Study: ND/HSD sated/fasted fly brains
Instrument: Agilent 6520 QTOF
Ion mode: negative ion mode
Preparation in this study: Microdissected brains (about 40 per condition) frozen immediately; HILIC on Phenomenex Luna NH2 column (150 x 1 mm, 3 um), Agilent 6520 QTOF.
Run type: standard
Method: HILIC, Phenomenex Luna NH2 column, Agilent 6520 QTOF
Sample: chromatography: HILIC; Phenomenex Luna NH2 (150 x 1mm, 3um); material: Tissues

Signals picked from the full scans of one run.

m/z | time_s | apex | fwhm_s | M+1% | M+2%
260.919 | 1863 | 6.7e2 | 6 | - | -
253.023 | 1864 | 7.6e2 | 25 | - | -
339.894 | 1864 | 6.8e2 | 19 | - | -
177.042 | 1865 | 1.0e3 | 45 | - | -
247.048 | 1865 | 9.6e2 | 44 | - | -
176.929 | 1866 | 7.8e2 | 12 | - | -
612.780 | 1866 | 6.2e2 | 9 | - | -
354.855 | 1867 | 7.4e2 | 24 | - | -
141.016 | 1868 | 6.8e2 | 40 | - | -
415.872 | 1869 | 1.2e3 | 46 | - | -
253.020 | 1870 | 9.1e2 | 34 | - | -
254.908 | 1870 | 6.3e2 | 10 | - | -
478.832 | 1870 | 6.1e2 | 7 | - | -
274.882 | 1871 | 1.7e3 | 7 | - | -
171.138 | 1871 | 1.2e3 | 19 | - | -
227.202 | 1873 | 7.3e2 | 23 | - | -
595.780 | 1873 | 6.4e2 | 21 | - | -
579.815 | 1875 | 1.1e3 | 68 | - | -
612.786 | 1875 | 7.2e2 | 48 | - | -
417.072 | 1876 | 9.7e2 | 7 | - | -
984.004 | 1876 | 9.0e2 | 9 | - | -
312.983 | 1876 | 6.8e2 | 19 | - | -
212.912 | 1877 | 9.2e2 | 10 | - | -
399.866 | 1877 | 7.7e2 | 7 | - | -
94.980 | 1877 | 6.9e2 | 8 | - | -
435.084 | 1878 | 1.6e3 | 27 | 35 | -
380.905 | 1878 | 1.0e3 | 25 | - | -
314.899 | 1878 | 7.6e2 | 8 | - | -
434.095 | 1878 | 6.5e2 | 7 | - | -
293.176 | 1879 | 6.1e2 | 24 | - | -
399.860 | 1882 | 6.8e2 | 5 | - | -
358.883 | 1883 | 8.0e2 | 7 | - | -
141.016 | 1884 | 7.2e2 | 36 | - | -
374.853 | 1884 | 6.6e2 | 22 | - | -
120.038 | 1885 | 1.0e3 | 77 | - | -
209.067 | 1885 | 8.6e2 | 28 | - | -
553.818 | 1885 | 6.2e2 | 14 | - | -
594.775 | 1886 | 1.1e3 | 46 | - | -
519.848 | 1886 | 1.1e3 | 47 | - | -
691.973 | 1887 | 1.3e3 | 36 | - | -
283.262 | 1888 | 1.1e3 | 11 | - | -
150.935 | 1889 | 1.5e3 | 40 | - | -
165.019 | 1889 | 9.5e2 | 46 | - | -
254.902 | 1889 | 8.2e2 | 5 | - | -
265.148 | 1890 | 1.9e3 | 63 | - | -
285.047 | 1890 | 1.4e3 | 164 | - | -
260.920 | 1890 | 9.2e2 | 44 | - | -
441.872 | 1890 | 9.1e2 | 17 | - | -
339.901 | 1890 | 6.3e2 | 18 | - | -
399.866 | 1890 | 6.2e2 | 7 | - | -
259.921 | 1891 | 1.2e3 | 39 | - | -
205.161 | 1891 | 1.0e3 | 15 | - | -
416.873 | 1891 | 8.2e2 | 27 | - | -
354.858 | 1891 | 7.6e2 | 21 | - | -
198.955 | 1892 | 6.4e2 | 10 | - | -
257.925 | 1893 | 1.4e3 | 76 | - | -
314.904 | 1893 | 9.1e2 | 15 | - | -
499.839 | 1893 | 9.1e2 | 16 | - | -
209.934 | 1893 | 7.1e2 | 33 | - | -
233.045 | 1894 | 1.4e3 | 45 | - | -
439.876 | 1894 | 9.9e2 | 43 | - | -
138.938 | 1894 | 8.1e2 | 102 | - | -
212.076 | 1894 | 7.7e2 | 33 | - | -
501.834 | 1894 | 6.8e2 | 16 | - | -
283.264 | 1895 | 1.3e3 | 108 | - | -
199.170 | 1895 | 8.6e2 | 36 | - | -
967.999 | 1896 | 1.5e3 | 49 | - | -
577.817 | 1896 | 1.1e3 | 58 | - | -
415.872 | 1896 | 1.1e3 | 70 | - | -
533.810 | 1896 | 1.0e3 | 43 | - | -
152.930 | 1896 | 9.9e2 | 47 | - | -
417.075 | 1896 | 8.8e2 | 32 | - | -
434.971 | 1896 | 6.8e2 | 67 | - | -
254.904 | 1896 | 6.1e2 | 18 | - | -
174.057 | 1897 | 9.3e2 | 14 | - | -
354.854 | 1897 | 8.4e2 | 50 | - | -
129.092 | 1897 | 7.3e2 | 25 | - | -
195.034 | 1898 | 6.8e2 | 30 | - | -
171.138 | 1899 | 1.4e3 | 31 | - | -
196.905 | 1899 | 9.1e2 | 41 | - | -
209.071 | 1899 | 6.9e2 | 8 | - | -
380.901 | 1900 | 1.0e3 | 7 | - | -
330.916 | 1900 | 8.8e2 | 28 | - | -
155.061 | 1900 | 6.3e2 | 89 | - | -
192.903 | 1901 | 1.9e3 | 179 | - | -
399.862 | 1901 | 8.4e2 | 35 | - | -
501.839 | 1901 | 7.4e2 | 65 | - | -
374.857 | 1901 | 7.2e2 | 22 | - | -
312.984 | 1901 | 7.1e2 | 25 | - | -
94.981 | 1901 | 7.0e2 | 22 | - | -
490.800 | 1902 | 6.6e2 | 82 | - | -
116.997 | 1902 | 6.5e2 | 16 | - | -
135.970 | 1902 | 6.2e2 | 13 | - | -
194.940 | 1903 | 1.9e3 | 16 | - | -
293.891 | 1903 | 1.3e3 | 112 | - | -
983.994 | 1903 | 1.0e3 | 88 | - | -
287.911 | 1903 | 9.8e2 | 75 | - | -
98.953 | 1903 | 7.0e2 | 38 | - | -
294.889 | 1904 | 1.4e3 | 32 | - | -
1030.012 | 1904 | 1.3e3 | 21 | - | -
413.869 | 1904 | 1.0e3 | 20 | - | -
168.962 | 1904 | 9.7e2 | 12 | - | -
212.073 | 1904 | 6.7e2 | 23 | - | -
177.041 | 1905 | 1.3e3 | 41 | - | -
356.994 | 1905 | 1.2e3 | 123 | - | -
235.182 | 1905 | 1.1e3 | 63 | - | -
174.060 | 1905 | 8.7e2 | 20 | - | -
59.015 | 1906 | 1.0e3 | 11 | - | -
165.021 | 1906 | 9.6e2 | 18 | - | -
430.838 | 1906 | 8.8e2 | 8 | - | -
364.890 | 1906 | 8.2e2 | 18 | - | -
212.914 | 1906 | 7.6e2 | 18 | - | -
134.970 | 1906 | 7.4e2 | 15 | - | -
285.098 | 1907 | 1.8e3 | 75 | - | -
186.973 | 1907 | 1.4e3 | 59 | - | -
339.898 | 1907 | 7.5e2 | 7 | - | -
499.845 | 1907 | 6.8e2 | 29 | - | -
272.881 | 1907 | 6.5e2 | 14 | - | -
173.077 | 1908 | 8.1e2 | 47 | - | -
193.052 | 1908 | 7.7e2 | 9 | - | -
176.930 | 1908 | 7.6e2 | 37 | - | -
434.974 | 1908 | 6.8e2 | 20 | - | -
358.879 | 1909 | 9.0e2 | 102 | - | -
247.049 | 1909 | 8.3e2 | 11 | - | -
434.968 | 1909 | 7.7e2 | 15 | - | -
293.181 | 1909 | 7.1e2 | 12 | - | -
478.834 | 1909 | 6.4e2 | 33 | - | -
165.021 | 1910 | 8.6e2 | 21 | - | -
138.936 | 1916 | 6.1e2 | 6 | - | -
612.780 | 1918 | 6.2e2 | 15 | - | -
233.045 | 1920 | 7.4e2 | 12 | - | -
176.929 | 1920 | 6.7e2 | 16 | - | -
259.921 | 1921 | 1.0e3 | 95 | - | -
413.854 | 1921 | 7.0e2 | 10 | - | -
413.874 | 1922 | 9.0e2 | 9 | - | -
177.039 | 1924 | 9.6e2 | 6 | - | -
150.936 | 1925 | 1.1e3 | 25 | - | -
254.903 | 1925 | 6.1e2 | 15 | - | -
364.892 | 1926 | 7.1e2 | 17 | - | -
260.921 | 1926 | 6.8e2 | 20 | - | -
285.102 | 1927 | 1.5e3 | 16 | - | -
285.047 | 1927 | 1.2e3 | 58 | - | -
577.818 | 1927 | 8.9e2 | 45 | - | -
958.965 | 1927 | 8.0e2 | 14 | - | -
638.788 | 1927 | 6.5e2 | 12 | - | -
138.939 | 1928 | 7.1e2 | 37 | - | -
209.066 | 1929 | 7.3e2 | 36 | - | -
1031.981 | 1929 | 6.1e2 | 87 | - | -
441.870 | 1930 | 6.3e2 | 37 | - | -
274.879 | 1931 | 1.4e3 | 11 | - | -
212.913 | 1931 | 7.2e2 | 10 | - | -
209.934 | 1932 | 6.4e2 | 31 | - | -
121.032 | 1933 | 1.0e3 | 13 | - | -
439.873 | 1933 | 8.0e2 | 26 | - | -
195.035 | 1933 | 6.1e2 | 8 | - | -
533.812 | 1934 | 9.4e2 | 46 | - | -
520.841 | 1934 | 6.7e2 | 12 | - | -
580.814 | 1935 | 7.0e2 | 26 | - | -
260.918 | 1935 | 6.9e2 | 65 | - | -
413.872 | 1935 | 6.5e2 | 11 | - | -
152.932 | 1937 | 8.0e2 | 48 | - | -
364.887 | 1937 | 7.3e2 | 16 | - | -
194.940 | 1938 | 1.4e3 | 9 | - | -
958.973 | 1940 | 8.9e2 | 109 | - | -
413.823 | 1941 | 7.5e2 | 22 | - | -
374.852 | 1941 | 6.2e2 | 28 | - | -
311.905 | 1943 | 7.3e2 | 36 | - | -
234.921 | 1944 | 1.3e3 | 9 | - | -
439.879 | 1945 | 8.0e2 | 13 | - | -
209.068 | 1947 | 7.2e2 | 18 | - | -
285.098 | 1949 | 1.8e3 | 60 | - | -
399.863 | 1949 | 6.1e2 | 22 | - | -
287.909 | 1950 | 6.3e2 | 9 | - | -
314.900 | 1951 | 7.2e2 | 14 | - | -
177.040 | 1952 | 1.0e3 | 13 | - | -
1031.980 | 1952 | 6.1e2 | 25 | - | -
194.938 | 1953 | 1.6e3 | 36 | - | -
356.991 | 1953 | 1.0e3 | 12 | - | -
519.842 | 1954 | 7.8e2 | 12 | - | -
314.904 | 1955 | 7.2e2 | 24 | - | -
272.878 | 1955 | 6.3e2 | 16 | - | -
330.917 | 1956 | 7.4e2 | 38 | - | -
235.180 | 1957 | 8.7e2 | 41 | - | -
477.841 | 1957 | 8.7e2 | 68 | - | -
638.784 | 1958 | 7.3e2 | 30 | - | -
212.076 | 1958 | 6.1e2 | 18 | - | -
265.149 | 1959 | 1.3e3 | 34 | - | -
1015.985 | 1959 | 9.3e2 | 80 | - | -
311.908 | 1959 | 7.5e2 | 19 | - | -
94.981 | 1959 | 6.2e2 | 39 | - | -
233.045 | 1960 | 1.1e3 | 42 | - | -
193.055 | 1961 | 1.0e3 | 75 | - | -
354.852 | 1961 | 6.5e2 | 22 | - | -
435.084 | 1964 | 1.2e3 | 44 | - | -
195.034 | 1964 | 7.0e2 | 24 | - | -
257.923 | 1965 | 1.4e3 | 41 | - | -
983.997 | 1965 | 9.3e2 | 32 | - | -
533.812 | 1966 | 8.7e2 | 93 | - | -
173.077 | 1966 | 6.2e2 | 24 | - | -
434.969 | 1967 | 7.6e2 | 42 | - | -
